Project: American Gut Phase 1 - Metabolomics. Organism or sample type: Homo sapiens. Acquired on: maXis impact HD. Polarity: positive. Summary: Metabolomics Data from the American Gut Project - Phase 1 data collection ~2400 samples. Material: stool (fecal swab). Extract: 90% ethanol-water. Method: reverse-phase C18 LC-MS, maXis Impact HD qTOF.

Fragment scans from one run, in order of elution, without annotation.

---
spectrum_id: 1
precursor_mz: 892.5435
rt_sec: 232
msms:
  892.5394: 999
  133.0867: 856
  177.1136: 471
  884.5258: 426
  89.0608: 423
  884.0335: 325
  87.0431: 223
  613.3340: 207
  885.0344: 194
  115.0752: 175
  135.0734: 172
  265.1635: 169
  137.0573: 165
  283.1733: 156
  124.0836: 150
  395.2228: 150
  448.2541: 146
  569.3269: 143

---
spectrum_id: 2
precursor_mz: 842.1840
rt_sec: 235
msms:
  89.0602: 999
  133.0856: 929
  177.1121: 555
  437.2351: 453
  388.2463: 361
  87.0463: 335
  327.2068: 320
  393.2077: 314
  283.1744: 296
  837.8235: 285
  344.2287: 276
  525.2990: 265
  481.2594: 263
  371.2229: 257
  520.3327: 224
  175.0949: 216
  415.2552: 200
  305.1497: 174

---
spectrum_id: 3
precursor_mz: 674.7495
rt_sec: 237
msms:
  133.0876: 999
  89.0597: 638
  177.1123: 493
  331.1768: 210
  655.3047: 148
  569.3134: 130
  668.7387: 130
  87.0468: 124
  459.2720: 123
  663.3926: 121
  178.1171: 111
  613.3227: 111
  221.1384: 109
  669.9277: 108
  287.1482: 101
  460.2888: 101
  657.3875: 92
  665.0898: 92

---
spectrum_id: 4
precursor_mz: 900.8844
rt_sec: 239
msms:
  133.0862: 999
  89.0608: 547
  177.1134: 515
  900.8846: 338
  221.1386: 306
  371.2258: 299
  87.0456: 233
  327.1998: 226
  415.2544: 219
  520.3323: 192
  388.2577: 190
  529.3311: 190
  503.3126: 180
  432.2720: 173
  459.2766: 173
  437.2306: 156
  134.0900: 139
  525.2739: 139

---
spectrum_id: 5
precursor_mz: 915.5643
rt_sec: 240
msms:
  133.0854: 999
  177.1114: 488
  89.0613: 340
  87.0441: 295
  283.1764: 289
  393.2111: 270
  221.1421: 210
  910.5573: 210
  371.2188: 194
  909.8926: 188
  915.5566: 188
  147.1265: 177
  909.5459: 177
  95.0519: 171
  696.4462: 171
  432.2864: 149
  564.3708: 149
  911.8555: 146

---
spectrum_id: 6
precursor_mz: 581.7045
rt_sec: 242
msms:
  133.0860: 999
  177.1138: 718
  89.0603: 692
  221.1371: 435
  199.1268: 236
  87.0453: 233
  80.0546: 209
  146.0943: 181
  159.1044: 181
  124.0797: 179
  276.1573: 176
  243.1575: 167
  578.0223: 124
  265.1636: 122
  155.0998: 114
  576.0334: 112
  570.6831: 95
  305.1544: 91

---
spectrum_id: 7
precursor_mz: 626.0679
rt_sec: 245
msms:
  623.0319: 999
  622.0233: 156
  624.0399: 121
  541.0065: 49
  289.9446: 41
  540.0038: 39
  245.9381: 37
  269.9385: 31
  393.9717: 31
  287.9503: 31
  243.9443: 31

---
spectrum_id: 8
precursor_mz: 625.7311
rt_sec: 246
msms:
  622.0299: 999
  623.0322: 477
  540.0052: 133
  624.0347: 89
  393.9698: 80
  245.9372: 78
  558.0140: 70
  455.9883: 52
  475.9923: 46
  351.9592: 45
  331.9546: 45
  477.9948: 43
  267.9391: 42
  269.9399: 40
  289.9440: 39
  413.9729: 39
  274.9313: 37
  246.9214: 36

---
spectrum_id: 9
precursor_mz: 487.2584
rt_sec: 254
msms:
  170.0612: 999
  487.2567: 236
  169.0753: 158
  485.3055: 158
  133.0872: 139
  442.0903: 135
  125.0826: 113
  301.1638: 110
  355.2567: 107
  453.2170: 104
  201.1302: 101
  391.3167: 101
  451.2849: 101
  119.0891: 98
  161.1035: 98
  380.2279: 98
  219.1182: 95
  481.2265: 95

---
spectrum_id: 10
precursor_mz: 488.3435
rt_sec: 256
msms:
  488.3365: 999
  170.0592: 477
  301.1585: 132
  471.2526: 103
  343.1683: 71
  465.2256: 68
  215.1264: 65
  389.9475: 64
  254.2103: 61
  409.2058: 56
  301.0548: 53
  410.3192: 53
  187.1457: 51
  219.1142: 51
  271.1138: 51
  229.1397: 50
  89.0609: 47
  241.1483: 47

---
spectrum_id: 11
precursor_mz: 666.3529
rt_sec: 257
msms:
  207.1139: 999
  344.1694: 242
  303.1630: 197
  488.6799: 181
  332.1928: 178
  133.0871: 175
  450.8128: 165
  397.1734: 152
  336.8808: 149
  663.3090: 145
  278.0763: 133
  280.8884: 129
  343.1743: 129
  647.3218: 129
  315.1701: 126
  399.1914: 126
  415.2045: 126
  248.1176: 123

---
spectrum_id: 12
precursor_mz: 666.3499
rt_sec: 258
msms:
  207.1129: 999
  315.1678: 317
  301.1599: 243
  666.3419: 235
  332.1989: 228
  397.1777: 176
  504.2466: 149
  663.3909: 131
  208.1164: 126
  377.2026: 124
  333.2120: 121
  303.1660: 117
  645.2316: 117
  177.1147: 114
  208.0660: 109
  320.1743: 107
  343.1700: 107
  369.7086: 107

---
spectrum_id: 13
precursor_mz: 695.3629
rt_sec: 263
msms:
  280.1202: 999
  343.1640: 360
  405.2112: 218
  192.1044: 215
  208.0959: 161
  252.1250: 153
  281.1200: 132
  591.3096: 132
  301.1511: 128
  89.0629: 98
  677.3458: 75
  262.1092: 70
  197.1331: 62
  460.7228: 62
  602.8594: 62
  387.1888: 60
  253.1177: 58
  601.1681: 58

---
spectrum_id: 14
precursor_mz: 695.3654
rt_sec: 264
msms:
  280.1180: 999
  405.2004: 311
  252.1226: 109
  281.1186: 107
  343.1659: 97
  406.2105: 96
  208.0976: 91
  377.1994: 67
  677.3616: 64
  427.1857: 63
  591.3093: 57
  407.2057: 45
  133.0853: 42
  317.1974: 40
  552.2769: 40
  180.0977: 39
  692.3578: 38
  378.2205: 37

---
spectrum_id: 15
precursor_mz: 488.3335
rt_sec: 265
msms:
  488.3354: 999
  486.3239: 720
  357.2790: 404
  468.3139: 150
  358.2862: 120
  450.3018: 103
  469.3474: 73
  170.0577: 69
  470.3289: 63
  469.3127: 60
  485.3177: 57
  161.1302: 55
  301.1463: 54
  225.1581: 53
  452.3051: 53
  431.3831: 48
  348.6528: 46
  377.1321: 46

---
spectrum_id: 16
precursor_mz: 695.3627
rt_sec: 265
msms:
  280.1188: 999
  343.1684: 295
  405.2047: 269
  252.1221: 240
  406.2055: 115
  192.0999: 107
  281.1220: 91
  133.0876: 86
  162.0920: 85
  264.1192: 85
  344.1661: 83
  208.0944: 61
  405.1740: 61
  282.1363: 57
  591.3224: 56
  377.2078: 53
  693.4318: 53
  413.0792: 52

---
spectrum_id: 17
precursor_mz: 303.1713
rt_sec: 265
msms:
  303.1685: 999
  243.1525: 369
  230.1415: 117
  274.1295: 112
  258.1548: 96
  148.0760: 94
  166.0865: 93
  213.1089: 93
  267.1487: 87
  187.1215: 84
  174.0871: 75
  215.1178: 73
  199.0990: 70
  180.1001: 68
  227.1155: 68
  285.1979: 68
  124.0729: 63
  245.1562: 63

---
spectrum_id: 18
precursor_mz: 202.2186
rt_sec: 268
msms:
  202.2180: 999
  174.1836: 108
  184.2085: 81
  156.1727: 69
  83.0829: 61
  159.9675: 61
  143.1062: 59
  159.0121: 51
  184.1462: 42

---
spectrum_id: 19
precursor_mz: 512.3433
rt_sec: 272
msms:
  131.0695: 999
  203.1281: 329
  166.0846: 181
  395.2197: 147
  500.6943: 137
  336.1603: 130
  270.1422: 120
  206.9995: 116
  499.1859: 116
  247.1504: 113
  89.0627: 110
  276.1478: 110
  509.9323: 110
  192.1450: 106
  227.1107: 99
  315.1765: 96
  447.6716: 96
  142.9402: 92

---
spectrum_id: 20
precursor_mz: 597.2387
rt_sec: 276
msms:
  597.2332: 999
  89.0613: 347
  133.0883: 334
  177.1113: 264
  124.0817: 238
  221.1410: 181
  102.0653: 88
  87.0463: 86
  116.0682: 67
  391.8985: 67
  80.0585: 61
  117.0866: 58
  168.1054: 58
  595.3184: 58
  328.1526: 54
  388.7986: 54
  406.1844: 54
  199.1241: 53

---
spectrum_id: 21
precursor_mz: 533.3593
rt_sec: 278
msms:
  533.3558: 999
  499.3146: 163
  530.2728: 133
  531.3826: 128
  531.2606: 112
  387.2236: 101
  517.2939: 101
  443.3083: 99
  215.1295: 96
  525.2117: 96
  516.3514: 93
  241.0438: 88
  371.8964: 88
  237.1235: 85
  481.7180: 85
  530.1842: 85
  390.3036: 83
  117.0730: 80

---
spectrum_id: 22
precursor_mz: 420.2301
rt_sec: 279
msms:
  295.1466: 999
  296.1468: 298
  130.0662: 240
  291.1690: 235
  166.0870: 224
  286.0254: 154
  397.8761: 119
  180.1031: 107
  249.1331: 100
  195.1901: 98
  286.1446: 93
  79.0511: 88
  254.9290: 88
  402.2004: 86
  289.1037: 82
  234.1180: 79
  280.1215: 77
  336.1918: 77

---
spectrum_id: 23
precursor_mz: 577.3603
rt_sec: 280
msms:
  575.2558: 999
  456.2194: 643
  266.0994: 561
  457.2232: 249
  292.1153: 224
  308.1443: 159
  577.3550: 135
  133.0860: 126
  397.1621: 122
  250.1032: 120
  482.1957: 120
  396.2094: 88
  155.0990: 83
  89.0596: 79
  291.1083: 77
  147.0769: 76
  254.0976: 76
  336.1456: 68

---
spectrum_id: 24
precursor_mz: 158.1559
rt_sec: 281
msms:
  158.1550: 999
  116.0699: 55
  90.9790: 50

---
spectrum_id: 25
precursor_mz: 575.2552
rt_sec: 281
msms:
  456.2189: 999
  575.2508: 984
  266.0964: 577
  457.2138: 251
  482.2009: 208
  292.1152: 167
  438.2137: 160
  396.1604: 157
  308.1412: 139
  293.1144: 122
  177.1123: 112
  303.1721: 82
  264.0819: 78
  310.1578: 78
  336.1351: 69
  396.1937: 67
  254.0988: 65
  464.1848: 65

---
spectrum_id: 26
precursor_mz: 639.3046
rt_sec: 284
msms:
  639.3052: 999
  301.1543: 318
  429.1688: 305
  431.1724: 235
  133.0870: 179
  636.4331: 147
  516.2319: 140
  302.1617: 123
  328.1395: 115
  257.1275: 114
  168.1038: 103
  243.1495: 100
  233.1346: 79
  250.8264: 77
  329.1496: 76
  609.9619: 71
  619.2845: 71
  637.2929: 68

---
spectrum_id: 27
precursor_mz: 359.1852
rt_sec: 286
msms:
  359.1832: 999
  121.0974: 156
  177.1241: 133
  228.1630: 113
  263.1441: 105
  149.1320: 102
  243.1312: 97
  224.1041: 85
  314.1803: 85
  324.1356: 82
  109.0967: 77
  219.1359: 74
  189.1656: 72
  159.1174: 67
  169.0887: 67
  357.2768: 67
  330.0178: 64
  164.0878: 59

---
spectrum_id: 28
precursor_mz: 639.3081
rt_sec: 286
msms:
  639.3043: 999
  301.1554: 619
  429.1634: 270
  401.1792: 204
  432.1780: 202
  328.1389: 197
  517.2409: 190
  516.2299: 174
  283.1488: 163
  191.1196: 140
  413.1653: 138
  329.1154: 125
  636.4158: 120
  637.2884: 118
  302.1617: 116
  637.4371: 116
  221.1469: 113
  636.4602: 104

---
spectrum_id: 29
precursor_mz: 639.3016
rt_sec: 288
msms:
  639.3040: 999
  429.1642: 409
  301.1539: 299
  516.2312: 209
  431.1790: 180
  177.1138: 175
  637.2946: 130
  636.4211: 118
  300.1487: 110
  146.0911: 100
  328.1375: 96
  432.1866: 93
  611.7427: 81
  391.3028: 80
  194.1167: 78
  357.1395: 78
  517.2343: 78
  347.1974: 71

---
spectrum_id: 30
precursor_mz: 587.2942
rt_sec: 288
msms:
  587.2867: 999
  299.1369: 712
  573.2343: 180
  534.9096: 171
  488.3300: 168
  585.2698: 158
  177.1214: 126
  227.1200: 126
  558.0208: 126
  409.1929: 122
  357.1615: 119
  451.2077: 119
  98.0950: 113
  300.1389: 113
  133.0921: 106
  369.0283: 106
  505.2076: 106
  285.1135: 103

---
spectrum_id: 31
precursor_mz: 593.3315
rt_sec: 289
msms:
  180.1024: 999
  303.1706: 822
  343.1647: 551
  593.3295: 504
  591.3014: 277
  164.0723: 271
  590.3157: 214
  166.0898: 200
  350.2012: 197
  344.1687: 177
  572.2939: 170
  540.2522: 167
  124.0753: 164
  438.2178: 164
  573.2463: 157
  89.0602: 150
  531.1964: 144
  285.1556: 140

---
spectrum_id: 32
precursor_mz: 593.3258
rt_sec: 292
msms:
  180.1020: 999
  303.1721: 804
  343.1700: 245
  181.1086: 187
  468.2579: 142
  512.1873: 132
  304.1703: 97
  124.0751: 94
  469.2560: 88
  591.3281: 81
  344.1732: 73
  548.2606: 69
  219.1242: 60
  413.2091: 60
  155.0995: 58
  281.0952: 57
  555.2952: 57
  346.1085: 55

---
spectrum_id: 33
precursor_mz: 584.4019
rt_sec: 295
msms:
  131.0719: 999
  297.1241: 626
  203.1254: 544
  132.0751: 179
  299.1444: 171
  437.2099: 116
  451.2319: 113
  584.3954: 110
  124.0790: 108
  209.1127: 108
  416.2492: 105
  582.1097: 105
  89.0599: 102
  135.0704: 102
  546.5106: 102
  168.1096: 99
  159.1217: 94
  255.1144: 91

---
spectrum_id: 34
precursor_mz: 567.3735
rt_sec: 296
msms:
  131.0704: 999
  146.0954: 158
  565.3698: 158
  564.3702: 110
  565.3198: 110
  368.6746: 107
  414.2173: 104
  519.5919: 98
  177.1124: 96
  241.1371: 90
  337.1536: 87
  287.1968: 84
  512.1442: 82
  115.0517: 79
  291.8150: 79
  513.2139: 79
  555.2891: 79
  140.0801: 76

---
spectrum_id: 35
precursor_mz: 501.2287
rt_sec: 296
msms:
  142.9382: 999
  499.2674: 122
  144.9383: 112
  175.1413: 97
  381.2117: 85
  401.3552: 81
  487.3696: 79
  427.1939: 77
  498.3478: 77
  421.2812: 74
  272.1173: 72
  155.1006: 70
  166.0892: 70
  182.1301: 70
  467.3271: 67
  115.0415: 63
  259.1632: 63
  283.1096: 61

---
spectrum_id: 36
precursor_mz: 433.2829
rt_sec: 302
msms:
  137.0457: 999
  433.2810: 610
  415.2699: 463
  413.3045: 443
  431.3176: 284
  416.2756: 159
  138.0496: 108
  414.3069: 91
  331.2228: 68
  145.1020: 67
  121.1035: 65
  305.2087: 60
  199.1495: 57
  367.2936: 52
  123.0542: 51
  195.1352: 51
  341.8500: 44
  385.3367: 44

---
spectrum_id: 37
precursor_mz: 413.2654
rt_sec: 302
msms:
  413.2708: 999
  353.2256: 104
  411.3111: 95
  126.1086: 79
  170.0913: 77
  191.0122: 75
  197.1199: 73
  359.2796: 71
  349.1488: 68
  176.1516: 66
  145.0765: 60
  305.2051: 60
  79.0570: 57
  123.0033: 57
  321.0957: 57
  95.0869: 55
  281.1957: 55
  293.0475: 55

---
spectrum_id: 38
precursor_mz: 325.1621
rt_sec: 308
msms:
  325.1625: 999
  123.1124: 229
  89.0595: 202
  323.1822: 153
  299.1407: 82
  124.1191: 74
  203.1104: 74
  99.0774: 71
  246.0977: 65
  193.1275: 63
  86.0975: 60
  161.1361: 60
  77.0033: 57
  216.9421: 52
  299.0025: 52
  116.0774: 46
  246.1439: 46

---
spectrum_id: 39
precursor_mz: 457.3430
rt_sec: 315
msms:
  457.3438: 999
  439.3326: 670
  440.3346: 219
  441.3456: 27
  123.0915: 27
  421.3183: 24

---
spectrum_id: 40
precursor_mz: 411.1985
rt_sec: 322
msms:
  411.2025: 999
  149.1317: 133
  351.1801: 119
  387.0442: 60
  352.1880: 44
  393.2799: 38
  394.3180: 37
  212.0462: 36
  409.2251: 35
  409.2667: 32
  349.1531: 30
  406.1584: 30
  343.1120: 28
  107.0827: 26
  226.9680: 26
  265.1712: 26
  394.2669: 26
  209.1985: 25

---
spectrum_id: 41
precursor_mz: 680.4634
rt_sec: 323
msms:
  680.4620: 999
  335.1751: 106
  133.0866: 99
  357.1561: 86
  142.9770: 68
  345.0515: 68
  131.0481: 56
  304.0416: 56
  677.4462: 55
  523.2471: 51
  610.0490: 51
  496.3000: 50
  97.0302: 48
  637.0286: 48
  677.4199: 46
  429.1636: 45
  621.2624: 45
  677.3314: 45

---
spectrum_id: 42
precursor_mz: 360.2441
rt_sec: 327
msms:
  360.2459: 999
  358.2801: 694
  341.2431: 187
  108.0902: 138
  217.1893: 121
  248.1707: 110
  216.1828: 102
  195.1379: 100
  352.2049: 89
  131.8306: 85
  340.2396: 83
  164.1588: 76
  90.0528: 70
  212.1540: 70
  164.1147: 62
  327.2731: 62
  110.0595: 59
  129.0902: 59

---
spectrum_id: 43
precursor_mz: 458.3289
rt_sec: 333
msms:
  458.3228: 999
  440.3176: 134
  444.2130: 116
  265.2162: 105
  439.3336: 100
  202.1701: 89
  441.3182: 89
  83.0846: 84
  217.1628: 84
  161.0641: 82
  150.0905: 79
  375.1846: 79
  433.0202: 79
  228.1422: 76
  86.0966: 74
  255.0891: 71
  355.7206: 68
  210.1464: 66

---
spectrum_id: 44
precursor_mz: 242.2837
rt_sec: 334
msms:
  242.2817: 999
  214.1483: 109
  85.1019: 103
  111.0830: 103
  157.9300: 87
  195.0119: 72
  198.1480: 62
  205.1890: 53

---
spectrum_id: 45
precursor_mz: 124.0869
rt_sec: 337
msms:
  124.0875: 999
  83.0633: 47

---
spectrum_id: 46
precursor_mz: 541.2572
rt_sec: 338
msms:
  448.1917: 999
  422.2084: 839
  250.1019: 724
  276.1165: 626
  423.2187: 410
  380.1615: 354
  233.0768: 285
  290.1340: 279
  251.1064: 259
  292.1467: 256
  318.1352: 249
  381.1734: 233
  363.1631: 206
  248.0913: 203
  318.1716: 197
  420.2015: 197
  302.1371: 187
  449.1903: 167

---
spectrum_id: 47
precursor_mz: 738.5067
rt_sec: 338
msms:
  738.5057: 999
  735.4682: 114
  681.3860: 70
  438.2587: 52
  265.2161: 48
  339.0691: 47
  80.0524: 44
  177.1094: 44
  298.1715: 44
  250.1336: 43
  142.0770: 41
  364.0786: 41
  650.6771: 41
  169.0946: 37
  264.0974: 37
  362.9816: 37
  165.0915: 36
  219.1407: 36

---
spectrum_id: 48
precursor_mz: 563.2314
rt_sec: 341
msms:
  563.2284: 999
  201.1643: 975
  501.2661: 169
  518.1063: 142
  427.7439: 115
  89.0612: 112
  95.0843: 103
  173.0093: 103
  240.9917: 103
  557.9501: 100
  95.0512: 97
  385.1902: 97
  211.1241: 94
  514.7661: 94
  134.0619: 91
  158.9697: 87
  129.0733: 85
  145.1004: 85

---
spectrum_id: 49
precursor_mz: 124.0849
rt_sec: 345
msms:
  124.0875: 999
  113.9677: 72
  116.9707: 38

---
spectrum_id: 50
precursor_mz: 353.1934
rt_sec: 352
msms:
  353.1903: 999
  195.1226: 172
  95.0854: 95
  293.1698: 85
  351.2424: 85
  110.1044: 70
  272.1983: 70
  149.0184: 60
  133.1056: 55
  211.1708: 55
  267.2491: 55
  189.1638: 52
  230.1394: 52
  336.2851: 52
  351.1599: 52
  277.2607: 50
  291.1979: 50
  350.3192: 50

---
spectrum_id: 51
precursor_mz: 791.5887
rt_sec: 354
msms:
  791.5880: 999
  117.0909: 552
  124.0792: 364
  175.1340: 281
  773.5695: 276
  271.1542: 265
  233.1697: 248
  494.2708: 226
  89.0634: 221
  424.1903: 221
  681.2763: 221
  473.8051: 210
  745.0518: 193
  145.0995: 188
  157.0978: 182
  672.7843: 182
  775.0733: 182
  789.5732: 177

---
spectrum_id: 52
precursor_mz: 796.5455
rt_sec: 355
msms:
  796.5523: 999
  181.1040: 69
  792.6116: 62
  476.2812: 59
  243.1572: 56
  201.1253: 52
  716.5217: 52
  794.5475: 47
  371.1639: 46
  274.1282: 43
  789.4801: 43
  523.0869: 41
  677.4638: 41
  733.0494: 41
  131.0694: 40
  449.1678: 40
  208.1803: 38
  230.1030: 38

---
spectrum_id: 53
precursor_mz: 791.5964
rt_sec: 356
msms:
  791.5949: 999
  117.0917: 944
  309.2218: 777
  115.0764: 764
  597.1028: 736
  89.0585: 639
  177.1087: 639
  233.1748: 597
  291.2133: 597
  444.1510: 541
  516.0801: 500
  101.0749: 486
  157.0850: 486
  466.3049: 416
  591.3700: 416
  124.0813: 403
  616.3107: 403
  264.0552: 389

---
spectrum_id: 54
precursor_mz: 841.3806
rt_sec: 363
msms:
  841.3750: 999
  781.3655: 340
  839.4099: 219
  279.2086: 209
  155.0863: 172
  661.3218: 161
  223.9058: 148
  781.9729: 148
  196.0476: 121
  358.2591: 118
  113.0573: 111
  143.0843: 111
  551.5775: 111
  199.1120: 108
  730.8631: 108
  822.1855: 108
  87.0451: 104
  133.0903: 104

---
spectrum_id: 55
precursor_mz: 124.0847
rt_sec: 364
msms:
  124.0864: 999
  110.0716: 68

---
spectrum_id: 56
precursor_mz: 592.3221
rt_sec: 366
msms:
  301.1553: 999
  303.1674: 312
  180.1017: 183
  302.1575: 126
  466.2317: 118
  299.1414: 103
  467.2374: 74
  592.3146: 71
  181.1064: 58
  304.1750: 51
  273.1602: 39

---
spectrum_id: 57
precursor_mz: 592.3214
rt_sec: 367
msms:
  301.1548: 999
  303.1700: 438
  180.1015: 249
  302.1580: 230
  466.2348: 93
  304.1761: 89
  299.1409: 80
  592.3221: 71
  273.1609: 53
  467.2384: 32
  181.1073: 31

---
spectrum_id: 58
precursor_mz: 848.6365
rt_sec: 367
msms:
  848.6381: 999
  117.0881: 603
  545.3523: 415
  528.3229: 327
  275.0515: 302
  314.1947: 220
  818.8714: 220
  783.3553: 207
  845.5671: 207
  189.1265: 195
  251.1818: 195
  556.7447: 195
  153.0074: 189
  169.1122: 189
  424.3076: 189
  564.1126: 189
  293.2206: 182
  133.0944: 176

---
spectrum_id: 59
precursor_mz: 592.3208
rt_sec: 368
msms:
  301.1556: 999
  180.1024: 328
  303.1692: 259
  302.1566: 127
  304.1729: 101
  466.2322: 98
  273.1603: 61
  299.1412: 61
  592.3242: 46
  467.2370: 43
  181.1037: 38

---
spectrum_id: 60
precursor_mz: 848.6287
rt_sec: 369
msms:
  848.6229: 999
  117.0903: 680
  175.1331: 314
  301.1541: 262
  831.6013: 247
  233.1761: 243
  349.2527: 185
  674.5178: 162
  846.5502: 152
  89.0587: 147
  420.3013: 147
  845.8384: 147
  124.0857: 138
  133.0850: 138
  237.1602: 138
  174.9941: 128
  227.1823: 128
  545.0839: 128

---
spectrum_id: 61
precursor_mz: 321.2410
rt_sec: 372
msms:
  321.2427: 999
  181.1447: 131
  264.2435: 124
  221.2275: 118
  119.0871: 108
  263.2352: 88
  239.1952: 78
  243.0939: 78
  281.2477: 78
  319.2272: 72
  99.0438: 69
  153.1262: 65
  238.1238: 65
  245.2229: 65
  286.0468: 65
  303.2147: 62
  245.1470: 59
  303.1755: 59

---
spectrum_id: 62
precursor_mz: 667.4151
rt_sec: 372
msms:
  177.1118: 999
  133.0852: 990
  667.4108: 940
  665.4221: 890
  665.7575: 862
  89.0611: 771
  407.1995: 598
  659.7532: 474
  243.1516: 411
  190.1249: 351
  539.2791: 315
  333.7145: 297
  199.0914: 292
  291.2366: 292
  155.0958: 260
  210.1161: 260
  661.0843: 260
  660.0906: 255

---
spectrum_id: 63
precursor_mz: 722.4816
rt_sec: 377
msms:
  722.4786: 999
  133.0857: 738
  89.0596: 607
  247.2065: 483
  291.2337: 439
  144.0780: 418
  714.4679: 398
  713.9635: 289
  147.0808: 283
  177.1123: 261
  121.0665: 240
  716.4517: 200
  85.0997: 191
  149.0949: 191
  166.0931: 165
  714.9578: 150
  292.2344: 139
  408.2116: 131

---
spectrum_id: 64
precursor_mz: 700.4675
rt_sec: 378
msms:
  700.4647: 999
  89.0615: 383
  133.0848: 383
  691.9572: 353
  121.0645: 324
  291.2336: 272
  247.2036: 254
  177.1127: 229
  694.4385: 223
  697.3464: 154
  221.1353: 153
  127.1481: 134
  692.9540: 119
  147.0821: 116
  407.2089: 116
  144.0787: 110
  698.3395: 108
  692.4496: 105

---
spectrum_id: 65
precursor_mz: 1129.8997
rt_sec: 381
msms:
  359.2947: 999
  753.6022: 303
  360.2981: 257
  754.6051: 160
  341.2842: 128
  735.5953: 68
  323.2736: 43
  249.1852: 43
  263.2013: 41
  195.1382: 40
  755.6077: 39
  342.2886: 35
  209.1539: 35
  361.3025: 34
  149.1329: 32
  177.1645: 31
  191.1801: 31
  163.1476: 30

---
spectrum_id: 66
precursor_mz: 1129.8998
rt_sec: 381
msms:
  359.2955: 999
  753.6030: 275
  360.2986: 236
  754.6048: 124
  341.2845: 122
  735.5932: 57
  323.2737: 56
  195.1385: 53
  177.1644: 49
  361.3016: 39
  209.1532: 39
  263.2009: 39
  149.1321: 33
  223.1695: 31
  249.1847: 31
  755.6061: 31

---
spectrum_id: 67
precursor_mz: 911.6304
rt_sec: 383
msms:
  911.6274: 999
  117.0930: 96
  907.6896: 59
  909.4448: 56
  610.3441: 36
  908.6545: 35
  349.6645: 34
  533.2788: 34
  661.4104: 29
  908.5771: 29
  235.1128: 28
  701.9636: 28
  750.2175: 28
  907.4918: 28
  277.0074: 26
  464.2249: 26
  849.4248: 26
  853.4776: 26

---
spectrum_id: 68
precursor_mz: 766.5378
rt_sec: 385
msms:
  766.5264: 999
  133.0852: 298
  291.2291: 229
  89.0569: 133
  177.1122: 105
  749.5406: 89
  763.4095: 87
  764.4273: 72
  149.0926: 67
  248.1762: 64
  190.1166: 63
  219.1349: 63
  699.3800: 61
  121.0638: 58
  199.1288: 58
  763.5037: 58
  214.1220: 56
  247.2039: 56

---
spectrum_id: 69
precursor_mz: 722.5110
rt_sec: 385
msms:
  722.5106: 999
  665.3535: 329
  133.0838: 205
  641.3430: 163
  545.3079: 161
  89.0603: 139
  177.1218: 124
  291.2366: 124
  247.2126: 112
  248.2113: 110
  165.0869: 106
  719.4302: 103
  485.2810: 93
  705.4907: 93
  663.3637: 91
  245.1901: 85
  706.4816: 83
  85.1058: 81

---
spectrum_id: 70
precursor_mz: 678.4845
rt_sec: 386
msms:
  678.4766: 999
  133.0871: 223
  661.4621: 179
  177.1126: 108
  247.2007: 107
  291.2329: 66
  292.2338: 57
  89.0600: 56
  149.0983: 56
  662.4575: 50
  201.1320: 48
  178.1213: 45
  669.9500: 45
  675.4105: 45
  675.5103: 45
  530.3318: 42
  157.0885: 41
  305.1836: 41

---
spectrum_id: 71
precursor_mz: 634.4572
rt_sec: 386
msms:
  634.4542: 999
  89.0612: 569
  617.4219: 520
  177.1136: 288
  291.2287: 213
  133.0872: 207
  557.3204: 207
  87.0473: 184
  127.1478: 171
  221.1396: 171
  257.2267: 158
  331.1505: 133
  240.2451: 120
  243.1423: 120
  618.4263: 120
  119.0515: 113
  438.3035: 113
  258.8583: 110

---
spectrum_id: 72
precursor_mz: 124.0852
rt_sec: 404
msms:
  124.0868: 999
  113.0358: 48
  84.0559: 29
  114.9608: 25

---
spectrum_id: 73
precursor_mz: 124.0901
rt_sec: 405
msms:
  124.0876: 999
  114.9635: 44

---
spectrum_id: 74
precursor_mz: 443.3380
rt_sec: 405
msms:
  165.0904: 999
  441.3317: 939
  441.2309: 621
  425.3140: 439
  377.2158: 348
  383.3106: 348
  189.0903: 333
  201.1035: 333
  262.0445: 318
  181.0815: 303
  321.2418: 303
  302.9287: 288
  151.0734: 257
  262.9559: 242
  392.1151: 242
